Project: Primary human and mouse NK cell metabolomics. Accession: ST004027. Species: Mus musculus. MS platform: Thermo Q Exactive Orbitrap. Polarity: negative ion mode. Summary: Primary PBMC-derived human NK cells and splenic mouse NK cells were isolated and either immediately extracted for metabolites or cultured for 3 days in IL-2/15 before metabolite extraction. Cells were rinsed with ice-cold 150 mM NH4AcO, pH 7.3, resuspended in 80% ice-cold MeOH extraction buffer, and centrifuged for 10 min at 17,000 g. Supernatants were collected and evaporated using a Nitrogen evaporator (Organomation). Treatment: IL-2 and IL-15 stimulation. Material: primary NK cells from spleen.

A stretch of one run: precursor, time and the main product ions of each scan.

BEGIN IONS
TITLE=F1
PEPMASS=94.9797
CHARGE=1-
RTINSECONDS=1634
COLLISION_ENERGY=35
76.969 100
94.980 28
END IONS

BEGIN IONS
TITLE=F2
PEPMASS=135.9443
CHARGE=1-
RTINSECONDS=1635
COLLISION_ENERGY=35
109.941 100
135.944 66
END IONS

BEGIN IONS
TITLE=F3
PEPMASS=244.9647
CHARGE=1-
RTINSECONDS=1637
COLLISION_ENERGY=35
57.033 100
60.992 53
66.060 42
91.081 67
99.044 55
END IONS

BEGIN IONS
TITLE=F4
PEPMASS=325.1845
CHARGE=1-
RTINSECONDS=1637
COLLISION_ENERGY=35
73.990 6
91.075 8
91.080 8
105.054 7
183.012 8
325.185 100
END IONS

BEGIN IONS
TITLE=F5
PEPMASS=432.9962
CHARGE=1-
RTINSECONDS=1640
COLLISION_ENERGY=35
60.992 100
77.966 2
91.075 4
91.080 4
106.096 2
129.921 2
153.981 2
286.777 2
END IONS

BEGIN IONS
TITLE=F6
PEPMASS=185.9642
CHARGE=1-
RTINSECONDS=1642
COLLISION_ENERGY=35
60.992 100
125.097 34
159.067 35
END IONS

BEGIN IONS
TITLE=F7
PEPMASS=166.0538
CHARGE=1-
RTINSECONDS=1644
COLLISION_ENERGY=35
68.995 3
79.956 38
80.964 4
166.054 100
END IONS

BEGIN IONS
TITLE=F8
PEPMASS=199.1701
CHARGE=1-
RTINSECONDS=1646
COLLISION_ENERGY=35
57.033 4
58.993 13
68.995 11
91.079 3
97.065 3
124.032 3
128.996 38
135.044 3
137.096 3
146.986 4
155.107 8
199.170 100
END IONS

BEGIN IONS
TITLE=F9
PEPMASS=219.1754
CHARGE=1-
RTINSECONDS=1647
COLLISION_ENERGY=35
57.033 4
60.968 3
67.991 3
70.988 3
73.029 4
91.075 4
91.080 4
109.141 4
163.040 5
191.004 4
201.113 10
219.176 100
END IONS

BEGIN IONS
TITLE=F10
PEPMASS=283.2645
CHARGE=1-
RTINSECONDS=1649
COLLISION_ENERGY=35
91.077 2
161.050 2
248.201 3
283.265 100
END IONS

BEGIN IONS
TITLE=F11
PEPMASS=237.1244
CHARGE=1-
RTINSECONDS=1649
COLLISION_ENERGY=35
55.180 5
62.744 6
98.357 7
126.280 6
155.696 7
166.054 100
193.134 19
237.125 88
END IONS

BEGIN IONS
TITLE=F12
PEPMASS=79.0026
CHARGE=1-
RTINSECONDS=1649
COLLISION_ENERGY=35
60.992 100
END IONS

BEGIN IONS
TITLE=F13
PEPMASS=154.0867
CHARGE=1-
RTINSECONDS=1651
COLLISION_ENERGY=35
50.954 10
59.013 11
111.044 17
126.054 15
127.025 11
154.086 100
END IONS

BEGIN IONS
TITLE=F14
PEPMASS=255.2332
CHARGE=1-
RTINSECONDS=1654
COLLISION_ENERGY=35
255.202 1
255.233 100
END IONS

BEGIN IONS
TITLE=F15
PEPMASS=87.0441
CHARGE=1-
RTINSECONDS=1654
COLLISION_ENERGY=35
87.008 7
87.044 100
END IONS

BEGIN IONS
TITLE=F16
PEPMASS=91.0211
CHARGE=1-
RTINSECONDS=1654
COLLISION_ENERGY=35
58.005 3
59.013 3
72.992 2
74.990 100
75.961 12
91.021 17
END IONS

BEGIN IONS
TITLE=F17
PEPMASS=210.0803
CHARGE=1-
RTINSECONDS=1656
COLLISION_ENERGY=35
79.956 5
166.054 100
END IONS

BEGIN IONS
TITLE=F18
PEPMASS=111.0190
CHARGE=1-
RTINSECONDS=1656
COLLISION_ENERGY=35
79.956 1
83.049 1
111.019 100
END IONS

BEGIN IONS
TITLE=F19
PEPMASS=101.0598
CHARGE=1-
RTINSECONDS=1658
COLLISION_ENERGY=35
56.995 2
60.992 2
101.060 100
END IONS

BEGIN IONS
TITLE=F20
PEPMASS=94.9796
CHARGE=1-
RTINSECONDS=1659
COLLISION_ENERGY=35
76.969 100
94.980 30
END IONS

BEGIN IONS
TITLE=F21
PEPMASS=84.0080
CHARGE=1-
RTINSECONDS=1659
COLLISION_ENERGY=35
51.295 80
52.674 82
60.735 100
79.535 89
END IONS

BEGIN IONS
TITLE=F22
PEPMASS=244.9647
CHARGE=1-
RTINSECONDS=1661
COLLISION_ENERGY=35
57.033 100
60.992 75
87.007 60
113.060 59
117.136 45
126.136 44
END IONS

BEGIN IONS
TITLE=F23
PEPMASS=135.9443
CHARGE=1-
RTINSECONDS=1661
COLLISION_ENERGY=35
109.941 100
135.944 72
END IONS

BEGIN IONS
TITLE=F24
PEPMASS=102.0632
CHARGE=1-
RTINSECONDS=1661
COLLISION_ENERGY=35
57.033 3
59.024 3
60.992 62
66.003 2
73.028 2
102.063 100
END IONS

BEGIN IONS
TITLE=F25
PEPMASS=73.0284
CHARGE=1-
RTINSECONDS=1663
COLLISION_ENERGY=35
59.932 1
73.028 100
END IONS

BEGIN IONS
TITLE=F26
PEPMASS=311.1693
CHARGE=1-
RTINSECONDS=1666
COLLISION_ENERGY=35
60.992 8
64.983 3
91.077 10
149.131 4
183.012 5
311.169 100
END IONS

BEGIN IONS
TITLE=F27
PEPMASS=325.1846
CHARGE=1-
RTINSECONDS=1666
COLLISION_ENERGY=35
53.008 5
58.993 5
91.076 7
126.841 7
183.012 8
201.100 7
325.184 100
END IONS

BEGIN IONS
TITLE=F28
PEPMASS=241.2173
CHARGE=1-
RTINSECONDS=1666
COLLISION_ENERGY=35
87.008 12
91.079 8
97.065 7
97.133 6
113.899 7
137.059 8
181.842 7
209.011 7
241.217 100
END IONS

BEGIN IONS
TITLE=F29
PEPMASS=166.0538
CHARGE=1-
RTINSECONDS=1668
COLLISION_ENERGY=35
68.995 3
79.956 38
80.964 4
166.054 100
END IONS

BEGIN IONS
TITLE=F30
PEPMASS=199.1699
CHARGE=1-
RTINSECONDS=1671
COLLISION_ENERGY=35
58.993 11
59.013 3
68.995 15
83.904 3
111.044 4
111.080 4
128.996 47
146.986 4
178.168 3
199.170 100
END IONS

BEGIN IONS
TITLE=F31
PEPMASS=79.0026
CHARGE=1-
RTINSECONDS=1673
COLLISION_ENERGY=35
60.992 100
END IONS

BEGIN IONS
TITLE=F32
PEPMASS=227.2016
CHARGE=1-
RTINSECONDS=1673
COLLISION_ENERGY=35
57.033 4
73.029 5
91.079 4
113.024 6
163.115 4
227.202 100
END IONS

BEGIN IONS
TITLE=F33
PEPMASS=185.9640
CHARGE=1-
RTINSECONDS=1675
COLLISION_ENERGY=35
60.992 100
91.080 66
115.961 63
125.096 80
END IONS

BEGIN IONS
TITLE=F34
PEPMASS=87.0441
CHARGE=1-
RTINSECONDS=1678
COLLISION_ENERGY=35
50.439 1
74.540 1
76.128 1
87.044 100
END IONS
